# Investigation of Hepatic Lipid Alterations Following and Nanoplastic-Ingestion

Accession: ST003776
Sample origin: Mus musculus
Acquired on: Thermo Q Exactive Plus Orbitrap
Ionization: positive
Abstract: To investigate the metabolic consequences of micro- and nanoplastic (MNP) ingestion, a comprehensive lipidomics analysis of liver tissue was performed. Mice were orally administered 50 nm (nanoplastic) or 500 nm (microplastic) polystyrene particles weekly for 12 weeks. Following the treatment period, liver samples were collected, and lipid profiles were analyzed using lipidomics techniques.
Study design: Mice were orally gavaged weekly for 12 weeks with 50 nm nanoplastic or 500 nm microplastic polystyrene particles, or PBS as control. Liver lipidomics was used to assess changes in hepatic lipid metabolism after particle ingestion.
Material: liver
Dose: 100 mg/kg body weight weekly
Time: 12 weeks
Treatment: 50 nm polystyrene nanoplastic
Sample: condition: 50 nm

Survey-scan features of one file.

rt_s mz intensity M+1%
662 413.418 1.8e4 -
662 418.228 3.1e4 -
662 393.227 2.8e4 -
662 419.206 1.8e4 -
663 396.222 5.1e4 -
663 393.336 5.0e4 -
663 401.260 4.1e4 -
663 420.251 3.7e4 -
663 411.362 3.6e4 -
663 407.125 1.8e4 -
663 381.175 1.0e4 -
663 413.305 8.7e3 -
663 416.410 8.5e3 -
663 390.124 4.8e4 -
663 419.168 9.7e3 -
664 412.746 4.0e4 -
664 407.425 2.4e4 -
664 382.332 2.3e4 -
664 386.350 1.4e4 -
664 422.363 1.3e4 -
664 397.237 7.8e3 -
664 382.220 4.2e4 -
664 398.761 3.7e4 -
664 396.186 3.6e4 -
664 427.237 3.2e4 -
664 404.227 3.0e4 -
664 391.224 2.5e4 -
664 429.217 2.4e4 -
664 394.162 1.5e4 -
664 387.236 1.3e4 -
664 397.207 1.2e4 -
664 384.176 1.1e4 -
665 430.766 3.8e4 -
665 410.301 3.7e4 -
665 418.331 2.3e4 -
665 384.274 2.9e4 -
665 401.157 2.6e4 -
665 430.888 1.9e4 -
665 383.191 1.7e4 -
665 390.227 1.0e4 -
666 390.284 3.2e4 -
666 415.320 3.2e4 -
666 401.763 3.1e4 -
666 386.399 2.8e4 -
666 383.183 2.6e4 -
666 424.777 1.3e4 -
666 387.252 1.3e4 -
666 413.157 1.3e4 -
666 393.190 1.2e4 -
666 381.351 1.1e4 -
666 389.126 4.6e4 -
666 396.393 3.1e4 -
666 427.217 2.7e4 -
666 420.383 2.1e4 -
666 421.294 1.8e4 -
666 392.207 1.7e4 -
666 422.267 1.5e4 -
666 423.263 1.2e4 -
666 411.132 1.2e4 -
666 420.391 9.9e3 -
666 410.179 9.2e3 -
667 410.761 4.1e4 -
667 398.257 4.1e4 -
667 399.358 2.2e4 -
667 385.732 2.2e4 -
667 390.162 1.8e4 -
667 419.256 1.7e4 -
667 395.205 1.1e4 -
667 410.290 1.1e4 -
667 414.251 3.7e4 -
667 413.226 2.5e4 -
667 423.200 2.3e4 -
667 382.376 2.2e4 -
667 412.270 1.8e4 -
667 420.235 1.8e4 -
667 413.195 1.6e4 -
667 422.202 1.6e4 -
668 418.221 5.2e4 -
668 414.394 4.4e4 -
668 381.409 2.0e4 -
668 396.383 2.0e4 -
668 411.288 1.8e4 -
668 389.724 1.7e4 -
668 385.237 1.7e4 -
668 421.147 1.6e4 -
668 392.103 2.8e4 -
668 383.242 2.6e4 -
668 422.261 2.5e4 -
668 388.378 1.5e4 -
668 396.274 8.9e3 -
669 391.261 5.8e4 -
669 383.331 4.5e4 -
669 387.310 1.9e4 -
669 408.384 1.8e4 -
669 399.363 1.8e4 -
669 429.189 1.8e4 -
669 390.357 1.6e4 -
669 384.318 1.5e4 -
670 398.256 6.2e4 -
670 425.362 4.3e4 -
670 395.254 4.1e4 -
670 428.300 4.0e4 44
670 406.155 3.4e4 -
670 380.155 1.5e4 -
670 400.181 1.1e4 -
670 400.269 5.2e4 -
